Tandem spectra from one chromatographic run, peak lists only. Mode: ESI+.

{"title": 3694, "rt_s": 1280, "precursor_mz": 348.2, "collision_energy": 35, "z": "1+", "masses": [206.2, 207.2, 208.2, 209.2, 237.1, 238.1, 239.1, 256.3, 257.1, 295.1, 303.3, 310.8, 312.2, 313.2, 316.2], "heights": [10, 9, 10, 11, 4, 9, 34, 5, 12, 22, 11, 20, 35, 100, 5]}

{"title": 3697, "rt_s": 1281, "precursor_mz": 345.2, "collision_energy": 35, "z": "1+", "masses": [206.1, 207.1, 208.2, 236.9, 238.0, 239.1, 254.9, 256.1, 293.1, 294.1, 295.1, 303.3, 309.0, 310.3, 311.0, 312.0, 313.0, 314.2], "heights": [21, 31, 12, 30, 28, 13, 13, 11, 14, 14, 7, 7, 7, 26, 86, 100, 30, 5]}

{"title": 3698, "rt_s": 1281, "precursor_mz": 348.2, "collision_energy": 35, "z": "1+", "masses": [132.1, 206.2, 207.2, 208.2, 209.2, 237.0, 238.2, 239.1, 256.1, 257.1, 294.1, 295.1, 303.3, 310.5, 311.3, 312.3, 313.1, 330.3], "heights": [5, 15, 15, 15, 13, 7, 21, 39, 7, 17, 9, 25, 15, 13, 20, 78, 100, 5]}

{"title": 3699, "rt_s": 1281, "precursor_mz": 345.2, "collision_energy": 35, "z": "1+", "masses": [206.2, 207.2, 236.2, 237.1, 255.1, 293.0, 309.0, 310.4, 311.0, 314.2, 328.4], "heights": [24, 36, 5, 35, 14, 23, 8, 23, 100, 7, 5]}

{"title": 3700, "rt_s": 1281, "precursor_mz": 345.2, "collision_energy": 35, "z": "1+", "masses": [140.2, 204.2, 206.1, 236.0, 253.9, 292.1, 310.0, 313.3, 327.3], "heights": [11, 6, 100, 26, 10, 17, 72, 12, 5]}

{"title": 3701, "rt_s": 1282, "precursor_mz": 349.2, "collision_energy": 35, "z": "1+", "masses": [207.2, 208.3, 209.2, 210.2, 237.4, 238.4, 239.3, 240.1, 257.3, 258.2, 287.2, 296.2, 304.3, 305.3, 311.5, 312.3, 313.2, 314.1], "heights": [12, 12, 14, 11, 13, 12, 15, 30, 10, 14, 32, 21, 24, 10, 40, 32, 55, 100]}

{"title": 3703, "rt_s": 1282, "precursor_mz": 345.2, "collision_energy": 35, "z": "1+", "masses": [206.2, 207.1, 208.2, 237.0, 238.0, 239.1, 255.1, 256.0, 257.1, 293.2, 294.1, 295.2, 303.3, 309.6, 310.4, 311.0, 312.0, 313.0], "heights": [19, 27, 9, 29, 33, 11, 11, 13, 5, 18, 16, 6, 6, 8, 16, 100, 96, 29]}

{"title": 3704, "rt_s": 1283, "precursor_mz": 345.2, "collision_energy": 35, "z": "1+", "masses": [206.2, 207.2, 236.2, 237.1, 254.1, 255.0, 293.1, 301.2, 309.0, 310.2, 311.1, 314.2, 328.3], "heights": [28, 32, 7, 34, 4, 13, 24, 5, 8, 18, 100, 6, 5]}

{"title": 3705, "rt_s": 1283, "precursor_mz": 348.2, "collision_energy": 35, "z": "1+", "masses": [206.1, 207.2, 208.2, 209.3, 237.5, 238.3, 239.1, 256.1, 257.1, 294.3, 295.2, 301.9, 303.2, 310.9, 312.2, 313.0], "heights": [6, 8, 7, 7, 4, 12, 32, 5, 13, 6, 20, 5, 9, 25, 38, 100]}

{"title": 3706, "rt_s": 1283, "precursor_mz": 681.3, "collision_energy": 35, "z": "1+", "masses": [301.2, 319.2, 337.1, 631.1, 645.2, 649.3, 663.2], "heights": [12, 18, 17, 10, 48, 5, 100]}

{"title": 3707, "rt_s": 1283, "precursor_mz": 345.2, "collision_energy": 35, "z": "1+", "masses": [140.1, 204.2, 206.1, 236.2, 253.5, 254.1, 292.1, 309.9, 313.1, 327.3], "heights": [9, 6, 96, 29, 6, 10, 19, 100, 13, 6]}

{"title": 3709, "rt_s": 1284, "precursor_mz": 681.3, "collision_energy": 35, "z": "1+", "masses": [301.3, 319.2, 337.2, 631.1, 645.2, 663.3, 664.3], "heights": [10, 16, 19, 12, 60, 100, 7]}

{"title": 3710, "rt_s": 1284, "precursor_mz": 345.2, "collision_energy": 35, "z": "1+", "masses": [206.2, 207.2, 208.2, 237.2, 238.2, 255.4, 256.1, 294.0, 302.3, 309.5, 310.4, 311.3, 312.0, 329.3], "heights": [9, 11, 9, 14, 36, 7, 14, 30, 5, 7, 8, 44, 100, 4]}

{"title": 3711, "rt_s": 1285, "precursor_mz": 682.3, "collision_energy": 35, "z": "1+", "masses": [259.1, 301.3, 302.2, 319.2, 320.2, 337.2, 338.1, 631.4, 632.2, 645.5, 646.2, 650.4, 663.7, 664.3], "heights": [5, 9, 6, 20, 10, 19, 12, 4, 11, 10, 52, 6, 26, 100]}

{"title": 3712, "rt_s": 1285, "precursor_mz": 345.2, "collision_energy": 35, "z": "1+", "masses": [206.2, 207.3, 236.2, 237.1, 254.6, 255.2, 293.1, 301.3, 309.5, 310.4, 311.0, 314.2, 328.2], "heights": [18, 22, 7, 40, 7, 10, 23, 5, 5, 23, 100, 4, 5]}

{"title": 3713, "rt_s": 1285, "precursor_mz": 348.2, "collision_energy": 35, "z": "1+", "masses": [206.1, 207.2, 208.1, 209.2, 237.5, 238.3, 239.1, 256.0, 257.1, 294.0, 295.2, 302.5, 303.2, 304.2, 310.9, 312.1, 313.1, 330.2], "heights": [5, 4, 6, 5, 5, 13, 34, 7, 17, 6, 24, 5, 8, 4, 15, 53, 100, 7]}

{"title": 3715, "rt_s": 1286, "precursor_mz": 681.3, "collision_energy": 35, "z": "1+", "masses": [301.2, 319.2, 337.1, 631.1, 644.5, 645.2, 646.2, 663.2, 664.3], "heights": [10, 15, 19, 11, 6, 52, 5, 100, 6]}

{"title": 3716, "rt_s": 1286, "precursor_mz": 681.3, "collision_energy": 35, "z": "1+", "masses": [259.2, 301.2, 302.3, 319.2, 320.3, 337.1, 338.2, 631.4, 632.2, 645.2, 646.3, 649.3, 650.2, 663.2, 664.3], "heights": [4, 13, 9, 20, 8, 20, 11, 6, 10, 26, 46, 5, 9, 39, 100]}

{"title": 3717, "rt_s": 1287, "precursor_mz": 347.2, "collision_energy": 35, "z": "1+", "masses": [206.1, 207.1, 208.1, 237.2, 238.2, 255.4, 256.1, 294.2, 302.2, 310.0, 311.1, 312.0, 329.2], "heights": [5, 7, 8, 7, 32, 7, 12, 22, 7, 5, 26, 100, 8]}

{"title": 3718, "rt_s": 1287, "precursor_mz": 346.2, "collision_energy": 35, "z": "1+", "masses": [206.2, 207.2, 236.5, 237.2, 255.0, 292.6, 293.2, 301.3, 309.9, 311.0, 314.2, 328.3], "heights": [15, 20, 8, 26, 14, 4, 16, 5, 9, 100, 5, 9]}

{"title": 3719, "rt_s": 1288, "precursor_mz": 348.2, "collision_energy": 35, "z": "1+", "masses": [207.1, 208.2, 209.2, 238.1, 239.2, 256.5, 257.1, 285.2, 295.0, 303.2, 304.4, 311.0, 312.2, 313.1, 329.5, 330.3], "heights": [5, 7, 5, 7, 37, 8, 12, 6, 26, 11, 4, 8, 28, 100, 5, 15]}

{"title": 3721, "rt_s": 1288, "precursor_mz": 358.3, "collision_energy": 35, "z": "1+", "masses": [109.0, 127.2, 145.0, 146.1, 254.1, 255.1, 311.3, 312.1, 313.0, 339.3, 340.3], "heights": [22, 13, 100, 6, 6, 9, 10, 33, 35, 8, 6]}

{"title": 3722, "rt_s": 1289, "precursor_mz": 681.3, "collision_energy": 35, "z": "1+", "masses": [301.2, 319.2, 337.2, 631.3, 645.2, 648.4, 649.3, 662.7, 663.4], "heights": [16, 18, 25, 8, 70, 5, 7, 22, 100]}

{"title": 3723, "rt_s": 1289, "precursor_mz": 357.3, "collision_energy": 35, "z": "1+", "masses": [109.1, 127.0, 145.0, 146.1, 254.1, 311.3, 312.0, 339.2], "heights": [22, 16, 100, 5, 9, 18, 46, 14]}

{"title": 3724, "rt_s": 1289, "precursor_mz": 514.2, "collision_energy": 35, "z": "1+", "masses": [469.3, 482.2, 495.4, 496.2], "heights": [5, 100, 4, 9]}

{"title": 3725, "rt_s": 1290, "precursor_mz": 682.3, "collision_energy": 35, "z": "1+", "masses": [301.3, 302.2, 319.3, 320.3, 337.1, 338.2, 632.2, 644.9, 646.2, 647.0, 649.4, 650.4, 663.7, 664.4], "heights": [10, 5, 14, 10, 15, 11, 14, 4, 63, 5, 11, 8, 21, 100]}

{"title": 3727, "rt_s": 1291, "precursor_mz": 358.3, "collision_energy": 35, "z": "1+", "masses": [109.1, 127.0, 145.0, 146.1, 254.0, 255.1, 311.2, 312.0, 312.9, 339.2, 340.2], "heights": [20, 17, 100, 6, 4, 5, 6, 38, 32, 4, 4]}

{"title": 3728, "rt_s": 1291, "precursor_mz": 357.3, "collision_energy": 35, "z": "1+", "masses": [109.1, 127.1, 145.0, 146.1, 254.1, 311.2, 312.0, 339.3], "heights": [26, 19, 100, 6, 5, 13, 49, 10]}

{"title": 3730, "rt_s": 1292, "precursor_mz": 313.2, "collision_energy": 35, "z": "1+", "masses": [109.2, 127.1, 145.1, 177.1, 198.9, 255.2, 257.2, 266.6, 267.3, 268.3, 269.3, 271.3, 272.2, 284.4, 285.2, 295.1, 296.3, 301.1], "heights": [23, 13, 44, 10, 10, 10, 12, 17, 11, 14, 13, 22, 9, 13, 13, 100, 16, 9]}

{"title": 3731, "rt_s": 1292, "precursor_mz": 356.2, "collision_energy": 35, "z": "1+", "masses": [109.1, 127.1, 145.0, 253.1, 310.9, 338.1], "heights": [22, 18, 100, 6, 64, 11]}

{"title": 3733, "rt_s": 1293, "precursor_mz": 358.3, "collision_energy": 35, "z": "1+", "masses": [109.2, 127.1, 145.0, 146.1, 311.3, 312.1, 313.1, 339.3], "heights": [21, 16, 100, 7, 6, 34, 29, 6]}

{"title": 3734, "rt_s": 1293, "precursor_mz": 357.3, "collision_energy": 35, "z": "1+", "masses": [109.1, 127.1, 145.0, 311.5, 312.1, 339.2], "heights": [21, 18, 100, 24, 41, 11]}

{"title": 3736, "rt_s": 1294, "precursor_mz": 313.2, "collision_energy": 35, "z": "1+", "masses": [109.2, 127.1, 145.0, 199.2, 251.0, 257.0, 267.2, 269.1, 271.1, 272.1, 277.1, 281.3, 283.4, 285.1, 295.1, 296.2, 301.0, 303.9], "heights": [24, 13, 47, 10, 14, 14, 10, 9, 19, 8, 9, 9, 7, 8, 100, 21, 20, 10]}

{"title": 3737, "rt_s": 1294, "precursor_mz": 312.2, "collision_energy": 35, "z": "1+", "masses": [109.1, 127.1, 144.2, 145.1, 217.2, 251.1, 255.3, 256.2, 266.2, 267.3, 271.2, 284.1, 294.1, 295.1, 297.4, 302.7, 303.5, 312.4], "heights": [37, 21, 58, 74, 17, 17, 18, 18, 15, 17, 26, 31, 100, 17, 16, 15, 26, 16]}

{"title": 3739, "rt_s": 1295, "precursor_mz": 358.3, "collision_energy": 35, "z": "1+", "masses": [109.1, 127.0, 145.0, 146.1, 311.3, 312.0, 312.9, 339.2, 340.2, 341.2], "heights": [21, 16, 100, 7, 7, 35, 32, 10, 7, 5]}

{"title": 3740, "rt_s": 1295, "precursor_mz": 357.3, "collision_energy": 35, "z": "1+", "masses": [109.1, 127.1, 145.0, 311.1, 312.0, 339.3], "heights": [22, 17, 100, 17, 54, 26]}

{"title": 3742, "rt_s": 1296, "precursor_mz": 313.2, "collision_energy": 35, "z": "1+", "masses": [109.1, 145.2, 195.2, 199.2, 251.0, 267.1, 268.3, 269.3, 270.3, 271.2, 272.2, 284.5, 285.2, 292.5, 295.2, 296.3, 300.9, 304.0], "heights": [21, 32, 9, 9, 23, 19, 20, 11, 13, 28, 11, 10, 14, 10, 100, 17, 11, 19]}

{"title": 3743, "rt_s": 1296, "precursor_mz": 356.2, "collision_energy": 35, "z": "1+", "masses": [109.1, 127.1, 144.3, 145.1, 146.2, 192.1, 193.2, 194.1, 211.0, 212.1, 253.1, 293.3, 309.4, 310.9, 338.1, 339.4, 346.6, 347.6], "heights": [21, 18, 17, 99, 6, 6, 5, 6, 5, 7, 9, 6, 7, 100, 53, 8, 9, 12]}

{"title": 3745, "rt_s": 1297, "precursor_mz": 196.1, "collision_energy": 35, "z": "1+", "masses": [138.0, 149.1, 177.1, 178.0, 179.1], "heights": [17, 7, 69, 100, 5]}

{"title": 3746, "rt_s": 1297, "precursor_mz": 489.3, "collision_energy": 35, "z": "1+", "masses": [216.2, 217.2, 218.3, 236.2, 409.6, 428.3, 430.0, 445.2, 446.3, 447.3, 454.0, 455.2, 458.4, 472.2, 473.3, 474.5, 481.9, 482.8], "heights": [13, 18, 13, 14, 12, 16, 13, 48, 41, 24, 10, 18, 12, 56, 100, 30, 43, 16]}

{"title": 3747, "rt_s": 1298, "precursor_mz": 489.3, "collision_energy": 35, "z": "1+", "masses": [215.1, 216.1, 217.1, 296.1, 396.0, 408.2, 422.5, 444.3, 445.4, 446.4, 454.3, 458.1, 471.6, 472.3, 473.3, 474.5, 480.4, 481.2], "heights": [12, 11, 14, 11, 12, 12, 22, 40, 53, 16, 15, 26, 64, 100, 48, 22, 11, 17]}

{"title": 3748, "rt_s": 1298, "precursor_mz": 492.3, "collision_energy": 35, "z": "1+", "masses": [171.1, 217.1, 227.1, 294.4, 428.1, 429.1, 445.6, 446.3, 447.2, 448.0, 456.3, 457.3, 459.2, 460.2, 473.6, 474.3, 475.3, 482.9], "heights": [16, 12, 17, 12, 10, 19, 10, 19, 57, 10, 14, 12, 16, 15, 36, 100, 16, 28]}

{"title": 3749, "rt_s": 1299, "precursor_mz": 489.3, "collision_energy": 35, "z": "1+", "masses": [214.1, 234.4, 322.3, 352.5, 405.5, 426.4, 435.2, 443.2, 444.3, 445.4, 453.2, 457.4, 470.2, 471.2, 472.1, 473.0, 479.8, 480.8], "heights": [11, 16, 15, 17, 10, 12, 11, 33, 74, 21, 20, 28, 48, 100, 22, 16, 46, 18]}

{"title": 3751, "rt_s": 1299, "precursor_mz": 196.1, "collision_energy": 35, "masses": [138.1, 149.1, 177.0, 178.0, 179.1], "heights": [21, 7, 61, 100, 5]}

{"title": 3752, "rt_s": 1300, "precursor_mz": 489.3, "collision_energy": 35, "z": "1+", "masses": [216.5, 217.3, 219.2, 235.3, 236.1, 402.4, 428.0, 445.3, 446.3, 447.3, 455.3, 458.6, 459.3, 472.4, 473.2, 474.1, 474.9, 482.2], "heights": [11, 18, 16, 20, 23, 11, 38, 80, 100, 26, 31, 12, 17, 36, 99, 13, 23, 28]}

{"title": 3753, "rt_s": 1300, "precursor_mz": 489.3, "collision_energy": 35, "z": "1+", "masses": [216.3, 217.2, 234.2, 235.3, 424.3, 427.3, 443.7, 444.4, 445.3, 446.4, 453.0, 454.2, 457.6, 469.8, 471.6, 472.3, 473.1, 481.2], "heights": [14, 16, 13, 12, 9, 13, 22, 44, 60, 16, 12, 27, 15, 9, 57, 100, 24, 17]}

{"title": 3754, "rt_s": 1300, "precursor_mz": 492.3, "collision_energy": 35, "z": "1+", "masses": [171.2, 217.2, 227.3, 236.3, 237.2, 238.2, 276.3, 421.4, 429.4, 438.5, 446.3, 447.3, 448.3, 455.5, 456.4, 473.8, 474.4, 482.6], "heights": [21, 14, 18, 22, 19, 13, 13, 16, 20, 14, 41, 64, 26, 21, 50, 80, 100, 17]}

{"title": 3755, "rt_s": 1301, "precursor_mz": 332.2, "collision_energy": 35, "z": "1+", "masses": [122.1, 133.2, 175.1, 193.1, 211.1, 296.3, 297.1, 314.3, 315.1], "heights": [13, 12, 8, 38, 39, 7, 6, 69, 100]}

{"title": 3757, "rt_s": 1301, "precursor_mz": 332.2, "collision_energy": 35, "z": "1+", "masses": [122.0, 133.1, 175.1, 193.2, 211.0, 212.1, 296.4, 297.2, 313.4, 314.4, 315.2, 316.1], "heights": [12, 12, 6, 35, 37, 6, 5, 9, 5, 63, 100, 16]}

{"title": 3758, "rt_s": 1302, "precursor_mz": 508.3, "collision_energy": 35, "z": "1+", "masses": [219.2, 295.2, 421.2, 422.4, 423.3, 447.4, 464.3, 465.4, 466.4, 492.3, 493.2], "heights": [4, 5, 4, 7, 7, 7, 7, 100, 31, 17, 7]}

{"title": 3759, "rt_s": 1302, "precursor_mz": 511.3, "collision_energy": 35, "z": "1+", "masses": [219.2, 220.3, 221.2, 295.2, 296.2, 422.5, 423.3, 424.4, 448.3, 458.3, 465.5, 466.4, 467.4, 475.3, 476.2, 492.4, 493.3, 494.1], "heights": [11, 18, 8, 5, 5, 9, 8, 4, 6, 8, 44, 100, 27, 10, 12, 11, 23, 18]}

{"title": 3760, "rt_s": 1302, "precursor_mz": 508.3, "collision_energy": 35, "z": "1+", "masses": [420.3, 421.2, 422.3, 446.4, 447.4, 451.4, 463.2, 464.4, 465.4, 491.3], "heights": [9, 7, 6, 6, 4, 10, 5, 100, 41, 15]}

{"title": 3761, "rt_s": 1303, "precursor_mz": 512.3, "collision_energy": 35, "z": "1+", "masses": [220.3, 221.3, 294.3, 295.2, 296.2, 423.4, 424.4, 425.4, 449.3, 466.4, 467.4, 468.4, 477.2, 493.3, 494.4], "heights": [7, 6, 5, 5, 8, 6, 9, 5, 7, 38, 100, 29, 6, 5, 14]}

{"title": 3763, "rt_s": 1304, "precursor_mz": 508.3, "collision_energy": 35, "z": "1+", "masses": [217.4, 218.2, 219.1, 220.2, 221.2, 236.1, 237.2, 238.2, 456.3, 457.2, 463.3, 464.3, 465.3, 466.3, 474.1, 475.1, 492.0, 493.1], "heights": [18, 58, 100, 77, 25, 11, 16, 12, 22, 20, 13, 18, 32, 34, 69, 45, 96, 46]}

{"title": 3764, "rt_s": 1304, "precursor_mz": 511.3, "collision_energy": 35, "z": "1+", "masses": [294.3, 295.2, 296.2, 422.3, 423.3, 424.3, 448.4, 465.3, 466.4, 467.4, 493.4], "heights": [4, 5, 5, 7, 7, 4, 6, 27, 100, 33, 10]}

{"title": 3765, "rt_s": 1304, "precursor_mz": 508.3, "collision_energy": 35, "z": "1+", "masses": [294.4, 295.2, 421.4, 446.3, 451.4, 463.7, 464.3, 465.3, 466.5, 491.4, 492.2], "heights": [6, 7, 7, 6, 7, 6, 100, 44, 7, 7, 6]}

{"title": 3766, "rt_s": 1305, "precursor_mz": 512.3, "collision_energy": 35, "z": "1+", "masses": [220.2, 221.3, 294.2, 295.2, 296.2, 423.4, 424.3, 425.3, 449.4, 466.4, 467.4, 468.3, 493.4, 494.4], "heights": [5, 4, 5, 8, 6, 9, 9, 4, 7, 56, 100, 31, 7, 11]}

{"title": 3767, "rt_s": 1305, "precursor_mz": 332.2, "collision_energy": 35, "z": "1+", "masses": [122.0, 133.2, 175.2, 193.1, 210.6, 211.2, 297.1, 304.1, 314.3, 315.1], "heights": [11, 12, 7, 37, 4, 35, 6, 6, 65, 100]}

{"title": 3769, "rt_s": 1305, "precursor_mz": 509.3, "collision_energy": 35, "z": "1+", "masses": [218.2, 219.2, 220.2, 221.2, 237.3, 238.3, 439.2, 457.2, 458.2, 464.3, 465.4, 466.4, 467.4, 468.5, 475.2, 476.1, 492.9, 494.1], "heights": [25, 81, 87, 42, 11, 15, 10, 30, 15, 10, 21, 31, 47, 15, 66, 37, 100, 39]}

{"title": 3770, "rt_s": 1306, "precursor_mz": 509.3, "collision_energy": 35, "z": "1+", "masses": [296.3, 421.4, 422.3, 423.4, 447.4, 465.2, 466.4, 492.4], "heights": [5, 6, 5, 7, 6, 100, 31, 10]}

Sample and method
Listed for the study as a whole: Medicago truncatula, blank sample
Instrument: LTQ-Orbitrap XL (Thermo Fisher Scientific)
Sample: tissue: shoot; treatment: 13C-labeled; organism: Medicago truncatula; cultivar: Jemalong A17
Data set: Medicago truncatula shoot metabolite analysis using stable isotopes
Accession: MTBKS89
